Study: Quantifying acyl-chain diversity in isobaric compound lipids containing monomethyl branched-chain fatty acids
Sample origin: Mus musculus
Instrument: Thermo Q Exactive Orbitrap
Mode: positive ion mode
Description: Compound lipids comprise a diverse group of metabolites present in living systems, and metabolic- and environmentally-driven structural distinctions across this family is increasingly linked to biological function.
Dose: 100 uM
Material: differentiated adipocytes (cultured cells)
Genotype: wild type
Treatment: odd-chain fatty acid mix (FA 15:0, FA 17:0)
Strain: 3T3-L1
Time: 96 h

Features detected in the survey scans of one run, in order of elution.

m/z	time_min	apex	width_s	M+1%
848.7695	29.68	2.2e6	2	62
836.7690	29.68	2.1e6	2	52
824.7678	29.68	1.9e6	2	46
876.8005	29.68	1.6e6	2	55
864.7999	29.68	1.5e6	2	56
878.8150	29.68	1.3e6	2	60
834.7539	29.68	1.2e6	2	-
808.7383	29.68	1.2e6	2	51
862.7852	29.68	1.1e6	2	60
794.7225	29.68	8.7e5	2	-
810.7527	29.68	8.2e5	2	47
796.7372	29.68	6.4e5	2	-
890.8161	29.68	6.3e5	2	62
892.8308	29.68	5.8e5	2	53
874.7852	29.68	5.6e5	2	64
792.7066	29.68	4.6e5	2	-
906.8447	29.68	3.6e5	2	67
860.7694	29.68	3.5e5	2	61
936.8948	29.71	3.8e6	8	63
941.8502	29.71	4.4e5	8	70
834.7539	29.78	4.2e6	2	60
808.7382	29.78	3.9e6	2	50
876.8004	29.78	3.2e6	2	59
794.7226	29.78	3.1e6	2	53
862.7852	29.78	2.8e6	2	60
846.7538	29.78	2.8e6	2	58
806.7230	29.78	2.1e6	2	55
864.7997	29.78	2.1e6	2	55
818.7231	29.78	1.9e6	2	57
810.7528	29.78	1.9e6	2	45
878.8147	29.78	1.8e6	2	49
874.7851	29.78	1.7e6	2	61
796.7371	29.78	1.7e6	2	47
792.7070	29.78	1.7e6	2	57
860.7695	29.78	1.2e6	2	50
890.8163	29.78	1.0e6	2	59
832.7386	29.78	9.7e5	2	63
892.8307	29.78	8.7e5	2	60
780.7067	29.78	8.5e5	2	57
904.8319	29.78	8.4e5	2	57
732.5524	29.78	8.3e5	3	-
906.8461	29.78	6.9e5	2	50
782.7225	29.78	6.4e5	2	54
746.5671	29.78	6.2e5	2	-
766.6911	29.78	5.8e5	2	55
549.4877	29.78	5.8e5	2	-
902.8150	29.78	5.7e5	2	81
888.8005	29.78	5.5e5	2	77
918.8468	29.78	4.8e5	2	65
551.5032	29.78	4.3e5	2	-
920.8607	29.78	4.1e5	2	59
946.9166	29.78	4.1e5	11	70
768.7061	29.78	4.0e5	2	-
577.5187	29.78	3.7e5	2	-
932.8629	29.78	3.6e5	2	52
880.8686	29.80	8.2e5	8	63
862.8576	29.85	6.7e5	9	60
976.9259	29.95	1.8e6	10	67
920.9005	29.95	5.9e5	16	68
851.7885	29.97	5.4e5	2	-
822.7533	30.14	2.9e6	4	51
850.7842	30.14	2.3e6	3	57
848.7691	30.14	2.3e6	4	56
820.7380	30.14	2.0e6	4	56
836.7687	30.14	1.7e6	3	57
834.7535	30.14	1.3e6	3	55
824.7673	30.14	1.3e6	3	49
808.7378	30.14	1.2e6	3	54
876.8004	30.14	1.2e6	4	61
794.7220	30.14	1.0e6	3	49
862.7848	30.14	9.9e5	4	55
864.7992	30.14	8.8e5	3	55
846.7539	30.14	8.6e5	4	62
878.8151	30.14	7.1e5	4	58
810.7526	30.14	6.3e5	3	47
818.7227	30.14	6.2e5	4	46
874.7849	30.14	6.2e5	4	58
796.7370	30.14	5.9e5	4	64
806.7223	30.14	5.8e5	4	53
890.8160	30.14	4.9e5	4	60
792.7070	30.14	4.7e5	3	51
904.8317	30.14	4.2e5	3	48
892.8307	30.14	3.9e5	4	55
860.7693	30.14	3.5e5	4	61
950.9100	30.18	1.5e6	8	69
952.9165	30.20	3.5e5	8	-
894.8842	30.25	6.5e5	9	60
846.7536	30.37	3.9e5	3	58
850.7842	30.38	1.1e6	3	57
836.7689	30.38	7.9e5	3	48
849.7727	30.38	6.3e5	3	-
876.8007	30.38	5.7e5	3	-
862.7851	30.38	4.6e5	3	-
864.7999	30.38	4.4e5	3	56
878.8153	30.38	4.2e5	3	-
990.9416	30.39	1.4e6	9	68
964.9259	30.65	1.1e6	9	70
876.8003	30.70	3.8e6	2	63
864.7997	30.70	3.4e6	2	56
878.8145	30.70	3.2e6	2	55
862.7848	30.70	3.0e6	2	62
834.7539	30.70	3.0e6	2	55
808.7384	30.70	2.8e6	2	54
794.7225	30.70	2.1e6	2	51
810.7535	30.70	1.9e6	2	53
846.7541	30.70	1.8e6	2	60
796.7376	30.70	1.5e6	2	49
890.8161	30.70	1.5e6	2	67
892.8305	30.70	1.4e6	2	59
874.7850	30.70	1.4e6	2	58
806.7231	30.70	1.3e6	2	55
904.8311	30.70	1.3e6	2	55
818.7228	30.70	1.2e6	2	50
906.8466	30.70	9.9e5	2	60
792.7065	30.70	9.4e5	2	53
902.8161	30.70	8.0e5	2	58
860.7694	30.70	7.7e5	2	63
832.7383	30.70	6.6e5	2	54
920.8617	30.70	6.3e5	2	53
888.8001	30.70	5.9e5	2	62
855.7397	30.70	5.7e5	2	50
780.7067	30.70	5.4e5	2	50
934.8770	30.70	5.3e5	3	-
918.8473	30.70	5.2e5	2	-
932.8632	30.70	5.1e5	2	57
827.7090	30.70	5.0e5	2	52
551.5031	30.70	4.8e5	2	-
537.5238	30.70	4.5e5	2	-
782.7217	30.70	4.4e5	2	60
853.7249	30.70	4.3e5	2	58
549.4878	30.70	4.2e5	3	-
577.5187	30.70	4.0e5	2	-
825.6945	30.70	3.5e5	2	53
822.7533	30.85	3.7e6	2	53
848.7691	30.85	2.9e6	2	56
850.7840	30.85	2.8e6	2	52
820.7381	30.85	2.7e6	2	59
836.7687	30.85	2.0e6	2	51
834.7537	30.85	1.7e6	2	59
808.7381	30.85	1.5e6	2	57
876.8002	30.85	1.4e6	2	51
794.7223	30.85	1.2e6	2	50
862.7849	30.85	1.2e6	2	63
846.7536	30.85	1.1e6	2	58
864.7993	30.85	1.1e6	2	48
878.8146	30.85	8.3e5	2	55
818.7227	30.85	8.3e5	2	45
806.7228	30.85	7.9e5	2	54
796.7372	30.85	7.4e5	2	43
874.7850	30.85	7.1e5	2	65
792.7066	30.85	6.3e5	2	49
890.8167	30.85	5.7e5	2	62
860.7697	30.85	4.9e5	2	68
760.5841	30.85	4.7e5	3	-
892.8316	30.85	4.3e5	2	74
832.7379	30.85	4.0e5	2	66
904.8315	30.85	3.9e5	2	71
906.8457	30.85	3.6e5	2	59
732.5516	30.85	3.6e5	2	48
820.7382	30.90	1.1e6	2	62
836.7689	30.90	7.6e5	2	-
824.7677	30.90	6.5e5	2	-
876.8008	30.90	5.8e5	2	-
862.7850	30.90	5.3e5	2	60
852.7963	30.90	3.5e5	2	-
851.7885	31.14	5.3e5	1	64
864.7999	31.14	4.8e5	1	54
878.8155	31.14	4.5e5	1	49
837.7727	31.14	4.3e5	1	68
849.7725	31.34	5.0e5	1	-
822.7534	31.56	2.9e6	1	49
848.7694	31.56	2.3e6	1	54
820.7383	31.56	2.3e6	1	59
850.7842	31.56	2.0e6	1	59
836.7690	31.56	1.5e6	1	62
834.7538	31.56	1.3e6	1	62
808.7379	31.56	1.2e6	1	52
876.8003	31.56	1.0e6	1	63
794.7224	31.56	9.8e5	1	55
862.7850	31.56	8.8e5	1	57
846.7540	31.56	8.5e5	1	56
864.8000	31.56	7.5e5	1	56
878.8148	31.56	6.5e5	1	51
810.7526	31.56	6.2e5	1	53
806.7225	31.56	6.2e5	1	63
818.7229	31.56	5.9e5	1	54
792.7066	31.56	5.3e5	1	55
796.7371	31.56	5.3e5	1	62
874.7849	31.56	5.1e5	1	77
890.8157	31.56	4.1e5	1	60
892.8314	31.56	3.7e5	1	56
860.7694	31.56	3.5e5	1	63
822.7536	31.65	1.2e6	2	52
848.7692	31.65	1.0e6	2	57
820.7382	31.65	9.6e5	3	52
850.7840	31.65	9.3e5	2	53
836.7690	31.65	7.4e5	2	48
824.7678	31.65	5.7e5	3	56
834.7536	31.65	5.6e5	3	58
808.7381	31.65	5.0e5	3	56
